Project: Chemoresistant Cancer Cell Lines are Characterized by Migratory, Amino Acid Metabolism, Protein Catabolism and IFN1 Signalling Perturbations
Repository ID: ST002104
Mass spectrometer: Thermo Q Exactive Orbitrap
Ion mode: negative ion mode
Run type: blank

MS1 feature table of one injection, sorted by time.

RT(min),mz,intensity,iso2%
0.40,87.0086,1.5e5,-
0.40,239.1390,1.1e5,-
0.40,302.7961,1.1e5,-
0.42,203.8141,3.4e5,-
0.42,135.9706,1.6e5,-
0.42,139.0067,1.1e5,-
0.44,260.7961,1.5e5,-
0.44,473.3094,1.5e5,-
0.45,94.9804,4.5e5,-
0.47,123.8969,1.8e5,-
0.47,214.8595,1.5e5,-
0.47,453.3339,1.4e5,-
0.48,471.6347,2.0e5,-
0.48,183.1385,1.6e5,-
0.48,138.9873,1.1e5,-
0.51,232.8245,1.5e5,-
0.51,132.9291,1.3e5,-
0.53,309.1727,1.9e5,-
0.53,311.7357,1.7e5,-
0.53,321.7574,1.6e5,-
0.54,177.0917,1.9e5,-
0.54,92.0673,1.3e5,-
0.56,212.7895,1.6e5,-
0.56,170.9966,1.1e5,-
0.57,187.8575,1.8e5,-
0.57,411.6929,1.1e5,-
0.59,289.7955,1.6e5,-
0.60,212.8237,1.5e5,-
0.60,206.0461,1.3e5,-
0.60,123.9287,1.1e5,-
0.62,456.6617,1.4e5,-
0.63,205.8163,2.4e5,-
0.63,203.8187,2.0e5,-
0.63,223.8096,1.7e5,-
0.63,394.7211,1.5e5,-
0.63,173.0452,1.1e5,-
0.65,549.2707,1.5e5,-
0.65,166.9570,1.5e5,-
0.65,215.8356,1.4e5,-
0.65,260.7958,1.2e5,-
0.68,117.0191,1.6e5,-
0.69,579.5276,3.3e5,-
0.71,294.8187,2.0e5,-
0.71,205.8059,2.0e5,-
0.71,378.7285,1.6e5,-
0.71,391.6886,1.5e5,-
0.71,130.0924,1.5e5,-
0.71,311.7357,1.5e5,-
0.71,164.9836,1.1e5,-
0.72,225.1490,1.7e5,-
0.74,105.9396,1.2e5,-
0.74,453.3340,1.1e5,-
0.74,221.1538,1.1e5,-
0.75,118.8927,1.2e5,-
0.78,324.7703,1.4e5,-
0.78,207.8631,1.2e5,-
0.80,404.6628,1.8e5,-
0.80,286.8020,1.5e5,-
0.81,471.6345,1.5e5,-
0.81,214.8594,1.4e5,-
0.83,101.0605,1.7e5,-
0.84,164.0713,1.6e5,-
0.84,369.7276,1.1e5,-
0.86,289.7958,1.6e5,-
0.86,116.8940,1.4e5,-
0.89,320.7611,1.6e5,-
0.89,117.0191,1.2e5,-
0.89,132.9292,1.1e5,-
0.91,336.6543,4.3e5,-
0.91,105.9321,1.7e5,-
0.91,572.5247,1.2e5,-
0.91,317.7620,1.2e5,-
0.92,402.6656,2.0e5,-
0.92,232.8245,1.6e5,-
0.92,188.9390,1.6e5,-
0.92,213.8381,1.4e5,-
0.94,391.6887,1.6e5,-
0.94,131.0347,1.5e5,-
0.94,121.0504,1.2e5,-
0.94,648.4960,1.1e5,-
0.95,205.7996,1.9e5,-
0.95,207.8652,1.4e5,-
0.97,309.1727,2.0e5,-
0.97,115.0762,1.4e5,-
0.97,225.1721,1.4e5,-
0.98,321.7580,1.6e5,-
0.98,454.6633,1.5e5,-
1.01,205.8578,2.0e5,-
1.01,203.8025,1.9e5,-
1.01,745.4209,1.5e5,-
1.01,658.4872,1.3e5,-
1.01,369.7268,1.3e5,-
1.03,180.9177,1.6e5,-
1.04,409.6553,1.7e5,-
1.06,205.8116,3.6e5,-
1.06,477.6605,1.7e5,-
1.06,215.8355,1.6e5,-
1.06,390.6656,1.6e5,-
1.06,116.8940,1.5e5,-
1.06,130.0921,1.4e5,-
1.07,122.9673,1.8e5,-
1.07,456.6615,1.2e5,-
1.09,205.8163,2.1e5,-
1.09,212.7895,1.6e5,-
1.09,116.9299,1.4e5,-
1.10,221.1543,1.2e5,-
1.12,474.5921,1.5e5,-
1.12,250.0360,1.4e5,-
1.15,235.1699,2.0e5,-
1.15,185.1052,1.8e5,-
1.15,294.7094,1.7e5,-
1.15,139.0068,1.6e5,-
1.18,226.7987,1.5e5,-
1.18,269.2480,1.4e5,-
1.18,310.7938,1.4e5,-
1.18,138.9874,1.3e5,-
1.21,212.8235,1.7e5,-
1.22,479.6290,1.3e5,-
1.24,585.5223,2.2e5,-
1.24,319.7600,1.7e5,-
1.24,131.0347,1.3e5,-
1.24,87.0086,1.3e5,-
1.25,289.7958,1.7e5,-
1.25,453.3347,1.6e5,-
1.25,321.7576,1.5e5,-
1.27,294.1789,2.1e5,-
1.27,322.7582,1.7e5,-
1.27,232.8246,1.5e5,-
1.28,311.7358,1.6e5,-
1.28,222.8035,1.4e5,-
1.30,296.7973,2.6e5,-
1.30,116.9301,1.3e5,-
1.32,221.1540,1.9e5,-
1.32,206.0463,1.4e5,-
1.32,115.0762,1.2e5,-
1.33,394.7209,2.0e5,-
1.33,214.8593,1.5e5,-
1.33,225.1720,1.5e5,-
1.33,679.5021,1.2e5,-
1.36,481.6273,1.8e5,-
1.36,164.0714,1.5e5,-
1.36,562.5637,1.3e5,-
1.38,294.8095,1.8e5,-
1.39,139.9173,1.9e5,-
1.41,205.7997,2.3e5,-
1.41,187.8748,1.7e5,-
1.42,305.7899,1.5e5,-
1.42,101.0605,1.4e5,-
1.44,396.6580,2.0e5,-
1.44,481.5956,1.9e5,-
1.44,298.1892,1.4e5,-
1.44,320.7617,1.3e5,-
1.44,320.7200,1.2e5,-
1.45,223.8096,1.9e5,-
1.45,402.6661,1.5e5,-
1.45,207.8646,1.5e5,-
1.45,536.4460,1.5e5,-
1.45,318.6888,1.2e5,-
1.47,378.7280,1.7e5,-
1.47,177.0917,1.5e5,-
1.47,200.1736,1.4e5,-
1.50,215.8354,1.6e5,-
1.50,213.1856,1.2e5,-
1.50,253.2170,1.2e5,-
1.51,745.4220,1.9e5,-
1.51,213.8379,1.8e5,-
1.51,205.8578,1.7e5,-
1.51,485.5908,1.7e5,-
1.51,390.6653,1.7e5,-
1.51,218.9929,1.5e5,-
1.53,369.7276,1.4e5,-
1.54,154.0870,2.2e5,-
1.54,116.8934,1.3e5,-
1.54,161.0452,1.2e5,-
1.56,203.8187,1.7e5,-
1.57,225.1490,1.6e5,-
1.57,87.0086,1.4e5,-
1.57,159.0660,1.1e5,-
1.59,526.4583,4.8e5,-
1.59,203.8141,3.2e5,-
1.59,741.4251,2.9e5,-
1.59,205.8162,1.9e5,-
1.59,428.5609,1.9e5,-
1.59,411.6926,1.5e5,-
1.59,473.3114,1.4e5,-
1.60,135.0449,2.0e5,-
1.60,481.6281,1.7e5,-
1.60,670.4590,1.6e5,-
1.62,404.6629,2.2e5,-
1.62,391.6888,1.7e5,-
1.62,286.8019,1.6e5,-
1.62,166.9570,1.5e5,-
1.62,116.8940,1.4e5,-
1.62,206.0462,1.3e5,-
1.63,212.8238,1.6e5,-
1.65,309.1728,1.9e5,-
1.65,454.6639,1.5e5,-
1.65,217.9966,1.5e5,-
1.65,310.7940,1.5e5,-
1.66,130.0921,1.6e5,-
